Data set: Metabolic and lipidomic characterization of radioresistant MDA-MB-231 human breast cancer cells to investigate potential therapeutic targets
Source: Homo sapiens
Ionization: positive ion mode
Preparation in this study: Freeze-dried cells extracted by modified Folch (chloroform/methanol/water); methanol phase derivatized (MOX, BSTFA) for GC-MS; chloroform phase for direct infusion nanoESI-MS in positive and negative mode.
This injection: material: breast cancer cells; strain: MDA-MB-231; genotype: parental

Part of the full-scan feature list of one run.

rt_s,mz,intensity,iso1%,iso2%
79,744.6,1.8e4,-,-
79,613.0,1.8e4,-,-
79,1042.6,1.8e4,89,-
79,1038.4,1.7e4,-,-
79,1041.9,1.7e4,-,-
79,591.4,1.6e4,-,-
79,1038.7,3.0e4,-,-
79,985.5,2.3e4,-,-
79,735.6,2.0e4,-,-
79,1009.2,3.5e4,-,-
79,718.3,2.7e4,-,-
79,564.1,2.6e4,-,-
79,783.6,2.5e4,-,-
79,1034.8,2.3e4,-,-
79,772.4,2.0e4,-,-
79,825.3,1.8e4,-,-
79,671.3,1.8e4,-,-
79,986.0,1.8e4,-,-
79,800.2,3.3e4,-,-
79,808.5,3.0e4,80,-
79,718.5,2.8e4,-,-
79,944.3,2.5e4,-,-
79,747.5,2.4e4,-,-
79,610.0,2.3e4,-,-
79,735.5,1.8e4,-,-
79,584.6,1.8e4,-,-
79,721.9,1.7e4,-,-
80,594.9,3.6e4,-,-
80,532.1,3.3e4,-,-
80,825.7,2.1e4,-,-
80,836.6,2.1e4,53,-
80,806.2,2.1e4,-,-
80,944.5,1.9e4,-,-
80,835.9,1.7e4,-,-
80,821.5,1.7e4,-,-
80,782.6,3.2e4,-,-
80,610.5,2.2e4,-,-
80,685.1,2.2e4,-,-
80,613.5,1.9e4,-,-
80,763.5,1.8e4,-,-
80,986.6,1.8e4,-,-
80,642.3,1.7e4,-,-
80,1014.5,2.8e4,-,-
80,1035.5,2.8e4,-,-
80,821.0,2.6e4,-,-
80,533.1,1.9e4,-,-
80,921.4,1.9e4,-,-
80,614.9,1.8e4,-,-
80,1055.2,1.6e4,-,-
80,809.2,2.7e4,-,-
80,1008.7,2.2e4,-,-
80,759.8,2.8e4,-,-
80,816.2,2.2e4,-,-
80,794.5,1.8e4,-,-
80,809.7,1.7e4,-,-
80,608.7,2.3e4,-,-
80,794.5,2.0e4,-,-
80,611.5,1.9e4,-,-
80,774.7,2.8e4,-,-
80,810.6,2.5e4,74,-
80,1043.8,2.0e4,-,-
80,684.2,1.7e4,-,-
80,795.5,2.2e4,-,-
80,826.0,2.0e4,-,-
81,585.1,3.0e4,-,-
81,564.2,2.8e4,47,-
81,795.0,2.5e4,-,-
81,792.3,2.0e4,-,-
81,763.3,1.8e4,-,-
81,642.9,1.7e4,-,-
81,721.5,2.5e4,58,-
81,772.8,2.4e4,-,-
81,1071.0,2.4e4,83,-
81,504.6,2.0e4,-,-
81,831.8,2.0e4,-,-
81,504.8,2.0e4,-,-
81,815.0,2.8e4,-,-
81,508.7,2.8e4,-,-
81,720.0,2.7e4,-,-
81,744.4,2.0e4,-,-
81,775.6,1.8e4,-,-
81,835.3,1.7e4,-,-
81,758.1,2.7e4,-,-
81,593.9,2.5e4,-,-
81,592.8,2.4e4,-,-
81,1039.2,1.9e4,-,-
81,747.6,1.9e4,-,-
81,812.5,2.3e4,-,-
81,986.3,2.1e4,-,-
81,986.1,2.1e4,-,-
81,1062.7,2.0e4,-,-
81,1056.0,1.9e4,-,-
81,775.4,1.9e4,-,-
81,747.2,1.7e4,-,-
81,734.7,3.2e4,-,-
81,1168.4,2.1e4,85,-
81,616.8,1.9e4,-,-
81,623.3,1.8e4,-,-
81,640.2,1.8e4,-,-
81,920.4,1.8e4,-,-
81,594.8,3.3e4,-,-
81,808.2,3.1e4,-,-
81,611.7,2.3e4,-,-
81,613.0,2.1e4,-,-
81,1155.7,1.9e4,-,-
81,824.5,1.8e4,-,-
81,784.2,1.8e4,-,-
81,626.1,1.7e4,-,-
81,825.7,1.6e4,-,-
81,721.2,3.1e4,-,-
81,895.6,2.9e4,-,-
81,611.2,2.3e4,-,-
81,762.8,2.1e4,70,-
81,615.0,2.1e4,-,-
81,831.2,1.8e4,-,-
82,718.5,3.1e4,-,-
82,579.8,2.5e4,-,-
82,774.9,2.5e4,-,-
82,832.9,2.5e4,-,-
82,748.4,2.3e4,-,-
82,847.7,2.2e4,-,-
82,1044.2,2.0e4,-,-
82,776.4,2.0e4,-,-
82,1168.5,1.9e4,-,-
82,823.6,1.8e4,-,-
82,575.9,1.8e4,-,-
82,842.4,1.7e4,-,-
82,1039.8,1.7e4,-,-
82,777.1,1.6e4,-,-
82,595.7,2.2e4,-,-
82,1039.0,2.0e4,94,-
82,793.3,1.8e4,-,-
82,806.7,1.8e4,-,-
82,806.6,1.7e4,-,-
82,523.2,1.7e4,-,-
82,578.0,3.5e4,-,-
82,768.5,2.5e4,-,-
82,1041.5,2.3e4,92,-
82,894.7,2.1e4,-,-
82,537.3,2.0e4,-,-
82,687.1,1.9e4,66,-
82,685.1,1.9e4,-,-
82,1089.2,1.8e4,-,-
82,676.3,1.7e4,-,-
82,706.7,2.6e4,-,-
82,576.3,2.6e4,-,-
82,609.0,2.5e4,-,-
82,748.7,2.2e4,-,-
82,626.8,2.0e4,-,-
82,628.0,1.7e4,-,-
82,985.3,2.9e4,-,-
82,832.1,2.5e4,-,-
82,833.6,2.0e4,-,-
82,735.5,1.9e4,-,-
82,1057.0,1.8e4,-,-
82,1069.3,1.7e4,79,-
82,585.7,1.6e4,-,-
82,592.5,2.5e4,-,-
82,522.7,2.1e4,-,-
82,777.2,2.0e4,-,-
82,1040.5,1.9e4,-,-
82,811.4,1.8e4,-,-
82,897.5,1.8e4,-,-
82,746.6,3.3e4,-,-
82,782.6,3.1e4,75,-
82,796.8,2.5e4,-,-
82,1033.6,2.1e4,-,-
82,734.2,2.0e4,-,-
82,769.5,1.8e4,-,-
82,648.7,1.7e4,-,-
82,812.9,1.7e4,-,-
82,585.2,3.0e4,-,-
82,774.8,2.5e4,67,-
82,598.8,2.1e4,-,-
82,565.2,1.8e4,-,-
82,822.3,1.7e4,-,-
82,684.8,1.7e4,-,-
83,562.8,3.4e4,-,-
83,822.7,2.1e4,-,-
83,906.1,2.0e4,-,-
83,795.8,1.9e4,-,-
83,705.4,1.9e4,-,-
83,1169.5,1.8e4,-,-
83,905.7,1.8e4,66,-
83,772.5,1.8e4,-,-
83,624.7,1.8e4,64,-
83,808.6,3.2e4,-,-
83,706.6,3.0e4,-,-
83,783.5,2.7e4,-,-
83,823.3,2.2e4,-,-
83,895.0,2.1e4,-,-
83,596.2,2.0e4,-,-
83,668.8,1.7e4,61,-
83,1015.3,2.6e4,-,-
83,576.5,2.6e4,-,-
83,640.7,2.3e4,-,-
83,1035.1,2.1e4,-,-
83,818.0,2.8e4,-,-
83,615.0,2.5e4,-,-
83,668.2,1.8e4,-,-
83,1026.9,1.8e4,-,-
83,600.9,1.7e4,-,-
83,789.4,3.3e4,-,-
83,810.5,2.9e4,-,-
83,608.1,2.5e4,-,-
83,609.9,2.2e4,-,-
83,812.4,2.1e4,-,-
83,813.7,1.9e4,-,-
83,1062.9,1.7e4,-,-
83,836.4,1.7e4,-,-
83,746.8,3.5e4,-,-
83,720.7,3.4e4,71,-
83,985.8,2.2e4,68,-
83,672.1,1.8e4,-,-
83,627.5,1.7e4,-,-
83,762.5,3.4e4,-,-
83,896.6,2.6e4,-,-
83,1034.9,2.4e4,-,-
83,704.8,2.2e4,-,-
83,815.9,1.7e4,-,-
83,1173.4,1.7e4,-,-
84,748.9,2.1e4,-,-
84,575.9,1.9e4,-,-
84,919.6,1.9e4,-,-
84,750.4,1.8e4,-,-
84,825.0,1.8e4,-,-
84,1042.5,1.7e4,-,-
84,592.9,2.6e4,-,-
84,1169.5,2.4e4,-,-
84,1037.0,2.3e4,-,-
84,770.4,2.1e4,-,-
84,719.9,1.9e4,-,-
84,616.7,1.7e4,-,-
84,610.9,3.2e4,60,-
84,703.5,2.8e4,-,-
84,984.7,2.0e4,-,-
84,835.1,1.7e4,-,-
84,1014.5,3.1e4,-,-
84,576.7,2.9e4,-,-
84,798.8,2.2e4,-,-
84,1014.9,2.2e4,-,-
84,1039.4,2.0e4,-,-
84,841.9,1.8e4,-,-
84,610.8,3.0e4,-,-
84,1035.4,2.5e4,-,-
84,600.5,2.2e4,-,-
84,612.8,2.1e4,-,-
84,794.5,2.1e4,-,-
84,590.9,1.7e4,-,-
84,744.8,1.6e4,-,-
84,1036.1,2.5e4,-,-
84,609.7,2.3e4,-,-
84,706.9,2.1e4,-,-
84,1040.3,2.1e4,-,-
84,1170.0,1.8e4,101,-
84,718.5,2.5e4,-,-
84,747.5,2.4e4,-,-
84,1033.5,2.1e4,-,-
84,766.5,1.9e4,-,-
84,945.4,1.9e4,-,-
84,642.2,1.9e4,64,-
84,830.6,1.8e4,-,-
84,832.9,2.3e4,-,-
84,616.6,1.8e4,-,-
85,595.0,3.1e4,-,-
85,842.9,2.2e4,-,-
85,523.2,2.1e4,-,-
85,686.2,1.9e4,-,-
85,897.9,1.8e4,-,-
85,585.5,1.7e4,-,-
85,807.4,1.7e4,-,-
85,595.3,3.6e4,37,-
85,746.5,3.2e4,-,-
85,1042.4,2.4e4,-,-
85,595.7,2.2e4,59,-
85,735.6,2.1e4,-,-
85,1168.3,2.1e4,-,-
85,812.4,2.0e4,-,-
85,592.0,1.7e4,-,-
85,816.6,2.3e4,-,-
85,1035.4,2.2e4,-,-
85,508.8,2.1e4,-,-
85,822.7,2.0e4,-,-
85,640.7,1.8e4,-,-
85,684.2,1.7e4,-,-
85,811.5,1.7e4,-,-
85,1087.7,1.6e4,-,-
85,944.0,1.9e4,-,-
85,1007.7,1.6e4,-,-
85,626.8,2.2e4,-,-
85,763.7,1.7e4,-,-
85,986.8,1.6e4,-,-
85,789.6,3.1e4,-,-
85,595.8,2.3e4,-,-
85,1034.3,2.1e4,-,-
85,1129.7,1.9e4,-,-
85,836.0,1.9e4,-,-
85,615.1,1.7e4,-,-
85,1058.4,1.7e4,97,-
85,704.4,2.5e4,-,-
85,747.6,2.4e4,-,-
85,799.1,2.1e4,-,-
85,769.4,2.1e4,-,-
85,593.1,2.1e4,-,-
85,1066.5,1.6e4,-,-
85,1036.4,2.5e4,-,-
85,594.0,2.4e4,-,-
85,595.5,2.3e4,-,-
85,706.5,2.3e4,-,-
85,795.7,1.9e4,-,-
85,684.1,1.8e4,-,-
85,731.6,1.7e4,-,-
86,815.0,2.6e4,-,-
86,598.0,1.9e4,-,-
86,1040.0,2.2e4,-,-
86,565.1,1.9e4,-,-
86,1037.8,2.6e4,-,-
86,794.4,2.3e4,-,-
86,537.2,1.8e4,-,-
86,680.0,1.7e4,-,-
86,600.4,1.7e4,-,-
86,640.3,1.6e4,-,-
86,532.2,3.1e4,-,-
86,896.8,2.7e4,-,-
86,577.1,2.5e4,-,-
86,776.2,1.9e4,-,-
86,1041.4,1.8e4,-,-
86,1070.0,1.7e4,-,-
86,585.1,3.2e4,-,-
86,804.8,3.2e4,-,-
86,564.1,2.6e4,-,-
86,580.2,2.2e4,-,-
86,769.5,2.0e4,-,-
86,799.9,1.9e4,-,-
86,707.6,1.8e4,-,-
86,594.9,3.6e4,-,-
86,818.0,3.4e4,-,-
86,1009.6,3.2e4,-,-
86,609.4,2.4e4,-,-
86,809.4,2.4e4,-,-
86,609.7,2.2e4,-,-
86,613.1,1.9e4,-,-
86,754.6,1.9e4,-,-
86,831.0,1.6e4,-,-
86,625.2,2.2e4,-,-
86,985.8,2.2e4,-,-
86,562.3,2.0e4,-,-
86,744.5,1.9e4,-,-
86,984.4,1.8e4,-,-
86,1058.4,1.8e4,-,-
86,671.0,1.8e4,-,-
86,1071.5,1.8e4,-,-
86,533.2,1.7e4,-,-
86,672.1,1.7e4,-,-
86,1041.7,2.3e4,-,-
86,1168.5,2.2e4,-,-
86,773.2,2.1e4,-,-
86,1041.0,1.9e4,-,-
86,1044.1,1.7e4,-,-
86,730.6,1.7e4,-,-
87,798.7,2.4e4,-,-
87,719.5,2.2e4,-,-
87,795.6,2.2e4,-,-
87,795.1,2.0e4,-,-
87,480.6,1.9e4,-,-
87,1031.5,1.7e4,-,-
87,676.9,1.7e4,-,-
87,773.1,1.7e4,-,-
87,805.1,3.2e4,-,-
87,608.3,2.4e4,-,-
87,821.1,2.2e4,-,-
87,1041.7,2.1e4,-,-
87,822.3,1.9e4,-,-
87,945.5,1.8e4,-,-
87,504.6,1.8e4,-,-
87,1007.3,1.7e4,-,-
87,811.0,1.7e4,-,-
87,793.4,1.6e4,-,-
87,759.4,3.3e4,-,-
87,836.5,2.3e4,75,-
87,585.1,3.3e4,50,-
87,627.0,2.7e4,-,-
87,808.6,2.5e4,-,-
87,834.7,2.5e4,-,-
87,593.3,2.1e4,-,-
87,1035.1,2.0e4,-,-
87,1043.8,1.9e4,-,-
87,780.6,1.8e4,-,-
87,1056.8,1.8e4,90,-
87,537.2,1.8e4,-,-
87,641.0,1.8e4,-,-
87,985.3,2.7e4,-,-
87,895.3,2.5e4,-,-
87,798.2,2.2e4,-,-
87,564.7,2.0e4,-,-
87,1069.4,2.0e4,-,-
87,593.2,2.3e4,-,-
87,1062.3,1.9e4,-,-
87,624.8,1.8e4,-,-
87,1045.2,1.8e4,-,-
